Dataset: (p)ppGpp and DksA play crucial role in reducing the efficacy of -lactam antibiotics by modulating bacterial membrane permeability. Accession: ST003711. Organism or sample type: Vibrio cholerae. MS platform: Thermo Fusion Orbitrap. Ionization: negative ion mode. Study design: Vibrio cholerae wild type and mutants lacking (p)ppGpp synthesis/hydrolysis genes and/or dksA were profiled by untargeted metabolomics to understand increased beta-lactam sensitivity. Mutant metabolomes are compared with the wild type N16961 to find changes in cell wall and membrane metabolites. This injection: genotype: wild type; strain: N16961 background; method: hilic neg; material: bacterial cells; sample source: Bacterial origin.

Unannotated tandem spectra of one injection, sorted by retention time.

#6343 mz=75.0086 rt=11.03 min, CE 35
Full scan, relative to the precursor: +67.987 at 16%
50.0553:47 53.6706:54 64.2112:46 69.1704:48 75.0083:100

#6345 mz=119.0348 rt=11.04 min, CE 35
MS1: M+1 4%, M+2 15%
59.0135:100

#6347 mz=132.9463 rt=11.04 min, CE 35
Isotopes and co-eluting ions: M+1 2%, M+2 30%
51.2852:17 55.5147:15 59.0135:100 115.0033:19

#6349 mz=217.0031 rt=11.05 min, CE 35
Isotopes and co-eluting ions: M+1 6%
59.0135:100 64.6769:6 69.7813:7 135.0140:7 138.2654:6 174.9919:29

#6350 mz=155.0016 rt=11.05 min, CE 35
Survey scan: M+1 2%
59.0135:100 76.9695:2

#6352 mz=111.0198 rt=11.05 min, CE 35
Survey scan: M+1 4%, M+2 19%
53.0016:65 55.0461:68 56.4052:66 66.1667:75 84.4095:74 91.3758:70 92.5234:63 102.2201:70 111.0193:100

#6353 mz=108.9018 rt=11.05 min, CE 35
62.2105:97 67.0296:86 73.8066:96 97.7228:100

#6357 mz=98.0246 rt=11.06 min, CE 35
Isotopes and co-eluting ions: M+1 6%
55.6373:100

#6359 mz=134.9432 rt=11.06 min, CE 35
59.0133:100 91.0126:40 99.9253:81 117.9293:38

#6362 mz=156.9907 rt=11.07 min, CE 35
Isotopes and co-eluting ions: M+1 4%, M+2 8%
59.0135:100

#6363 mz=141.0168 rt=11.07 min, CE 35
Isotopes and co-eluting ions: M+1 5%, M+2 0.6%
59.0135:100 78.9184:1

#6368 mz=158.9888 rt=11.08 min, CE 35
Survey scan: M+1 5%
59.0135:100 60.0168:2 60.9926:2 61.0176:6 78.0733:1 93.9072:1 138.9307:2

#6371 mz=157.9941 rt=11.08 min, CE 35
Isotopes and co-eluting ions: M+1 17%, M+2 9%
54.2622:2 54.3240:2 57.7353:2 59.0135:100 60.0168:32 61.3925:2 126.3817:2 136.1663:2

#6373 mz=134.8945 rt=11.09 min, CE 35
59.0134:36 92.0247:25 99.9251:51 107.0356:24 129.1141:18 134.8941:100

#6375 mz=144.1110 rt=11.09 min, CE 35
59.0134:62 61.9879:100 97.9795:45 99.1182:48 144.1104:83

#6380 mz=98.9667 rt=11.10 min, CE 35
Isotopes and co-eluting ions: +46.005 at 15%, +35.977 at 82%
59.0133:21 60.9928:100 60.9942:24 68.9899:16

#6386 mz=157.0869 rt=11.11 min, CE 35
59.0135:100

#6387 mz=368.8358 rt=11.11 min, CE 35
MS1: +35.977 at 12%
59.0134:56 69.9072:63 77.0711:57 115.9455:61 116.9719:79 132.9458:100 147.0962:60 206.7961:54 365.1663:58 367.3213:55

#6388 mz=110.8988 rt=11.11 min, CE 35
52.9032:100 69.9815:87 73.9626:85

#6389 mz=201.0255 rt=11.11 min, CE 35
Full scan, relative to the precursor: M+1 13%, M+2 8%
59.0135:100 77.1010:19 120.1130:19 141.0591:21

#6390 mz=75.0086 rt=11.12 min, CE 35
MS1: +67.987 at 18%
55.2461:44 58.0425:45 62.8056:44 63.6649:39 75.0082:100

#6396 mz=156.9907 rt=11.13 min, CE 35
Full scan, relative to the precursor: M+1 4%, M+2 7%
59.0135:100

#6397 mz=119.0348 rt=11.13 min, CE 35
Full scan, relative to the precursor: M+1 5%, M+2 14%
59.0135:100

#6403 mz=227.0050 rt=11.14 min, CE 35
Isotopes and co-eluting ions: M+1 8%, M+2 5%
59.0135:100 148.9727:11 166.9833:23

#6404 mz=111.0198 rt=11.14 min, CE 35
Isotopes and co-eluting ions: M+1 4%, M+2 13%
64.0584:75 73.0067:73 101.0378:75 111.0197:100

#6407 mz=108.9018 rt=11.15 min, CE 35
53.5985:77 60.5299:83 62.1040:79 69.4330:78 71.1503:76 71.5923:74 73.9015:81 82.5846:100 99.3899:81

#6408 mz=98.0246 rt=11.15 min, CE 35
52.7365:100 88.9817:93

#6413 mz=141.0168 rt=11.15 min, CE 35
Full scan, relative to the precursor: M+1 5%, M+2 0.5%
59.0135:100 78.9184:1

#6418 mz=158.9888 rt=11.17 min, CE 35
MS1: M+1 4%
55.0027:1 59.0135:100 60.0169:2 60.9050:2 60.9926:2 61.0177:4 76.1057:2 89.0445:2 105.8787:1 114.9224:2 131.0022:1

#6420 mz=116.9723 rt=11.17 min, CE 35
58.0386:23 59.0134:100 62.0869:25 75.9972:24 78.0526:21 87.1055:29 99.9252:64

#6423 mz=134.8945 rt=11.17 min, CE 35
59.0133:80 72.9912:26 99.9253:74 119.8917:25 134.8940:100

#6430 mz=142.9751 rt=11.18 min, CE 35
59.0135:100 60.0167:4 80.9163:6 100.9731:4

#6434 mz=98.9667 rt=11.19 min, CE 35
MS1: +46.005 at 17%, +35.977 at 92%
50.3357:22 59.0135:37 60.9928:100 61.8612:21 73.0205:19 74.2924:21 79.1267:21 93.4390:19

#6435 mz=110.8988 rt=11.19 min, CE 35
50.5142:100 64.7341:72 65.0463:66 67.3574:80 68.9504:68 69.7178:82 70.5766:65 81.4434:67 82.6752:72 85.7505:76 88.2764:67 95.1747:77 105.7290:73 108.4934:81

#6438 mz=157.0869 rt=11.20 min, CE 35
59.0135:100

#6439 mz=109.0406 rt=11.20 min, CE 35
53.4528:99 72.2443:93 73.3231:97 78.4889:100 85.7837:97 88.2234:98 92.6232:95 102.5586:96

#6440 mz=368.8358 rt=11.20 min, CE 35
84.8939:97 124.0574:93 132.8291:92 132.9458:100 140.1483:99 318.1010:98

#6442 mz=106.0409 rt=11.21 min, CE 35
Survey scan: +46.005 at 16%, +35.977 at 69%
59.0135:100 60.0166:13 65.0140:15 84.9467:8 91.0315:8 106.0404:12

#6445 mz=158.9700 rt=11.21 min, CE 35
58.9578:2 59.0135:100 60.0167:5 61.0176:6 115.0872:2 149.9798:2 149.9859:2 150.0046:2 150.0110:2

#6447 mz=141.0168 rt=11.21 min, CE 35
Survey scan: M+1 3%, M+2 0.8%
59.0135:100 78.9184:1

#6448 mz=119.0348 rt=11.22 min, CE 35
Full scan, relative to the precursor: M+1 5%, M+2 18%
59.0135:100

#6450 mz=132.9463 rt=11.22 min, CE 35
57.0570:14 59.0135:100 117.8457:20 119.0863:18

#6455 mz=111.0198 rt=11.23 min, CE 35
57.4249:50 63.5622:54 64.9081:51 77.0498:52 79.8149:57 82.3107:49 82.5219:52 100.7316:56 111.0193:100

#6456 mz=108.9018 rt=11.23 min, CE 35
99.0291:100 105.1325:86

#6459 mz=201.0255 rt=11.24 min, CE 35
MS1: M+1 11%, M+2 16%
59.0135:100 59.7849:14 60.6243:15 61.6388:14 72.3033:17 72.3225:14 98.9071:15 112.2665:15 146.7245:18 173.5437:30 177.2296:15 196.3176:14

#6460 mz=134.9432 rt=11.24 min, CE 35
58.0170:49 59.0134:93 64.0120:42 99.9252:100 117.0044:50

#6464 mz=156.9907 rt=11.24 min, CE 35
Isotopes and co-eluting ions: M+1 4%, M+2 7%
59.0135:100

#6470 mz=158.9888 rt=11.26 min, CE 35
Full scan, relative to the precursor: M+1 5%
59.0135:100 60.0167:2 61.0176:4 111.0634:2 142.0271:1

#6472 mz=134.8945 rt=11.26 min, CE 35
50.0751:17 56.9534:20 59.0134:37 75.0843:18 92.0249:18 97.9039:18 99.9254:40 101.9076:18 134.8941:100

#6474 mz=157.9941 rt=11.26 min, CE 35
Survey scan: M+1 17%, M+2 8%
53.4186:2 59.0135:100 60.0168:30 60.5785:2 71.2760:2 76.6214:2 80.1544:2 80.1867:2 94.8113:2 139.2225:2 145.9263:2

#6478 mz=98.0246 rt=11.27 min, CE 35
81.5002:89 87.3321:90 88.3448:87 94.6991:96 94.7042:96 98.0242:100

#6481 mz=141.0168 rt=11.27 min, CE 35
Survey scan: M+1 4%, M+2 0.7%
59.0135:100 78.9183:2

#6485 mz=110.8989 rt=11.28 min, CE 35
51.9920:96 56.9593:88 63.0895:100 79.9276:81

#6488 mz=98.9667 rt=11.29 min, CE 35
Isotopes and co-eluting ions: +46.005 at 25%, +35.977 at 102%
57.9930:27 59.0134:41 60.9926:100 91.8489:28

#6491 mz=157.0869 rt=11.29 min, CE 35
59.0135:100

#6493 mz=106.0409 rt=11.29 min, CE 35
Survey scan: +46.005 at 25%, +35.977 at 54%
53.9765:8 54.5167:7 59.0135:100 59.7881:7 60.0167:17

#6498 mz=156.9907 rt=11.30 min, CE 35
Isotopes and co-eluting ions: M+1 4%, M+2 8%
59.0135:100

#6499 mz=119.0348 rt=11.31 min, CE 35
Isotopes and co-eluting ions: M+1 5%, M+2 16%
59.0135:100

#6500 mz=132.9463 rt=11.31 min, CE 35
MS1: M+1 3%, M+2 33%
50.2339:16 50.7870:16 55.1474:15 59.0136:100 60.1605:17 60.3126:15 65.7563:19 68.6148:15 70.6897:14 71.0133:37 75.2053:16 107.3479:18 115.0033:23

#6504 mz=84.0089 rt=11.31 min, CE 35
52.6836:87 61.2033:87 64.0192:83 66.9848:100 67.3792:100 74.8381:94
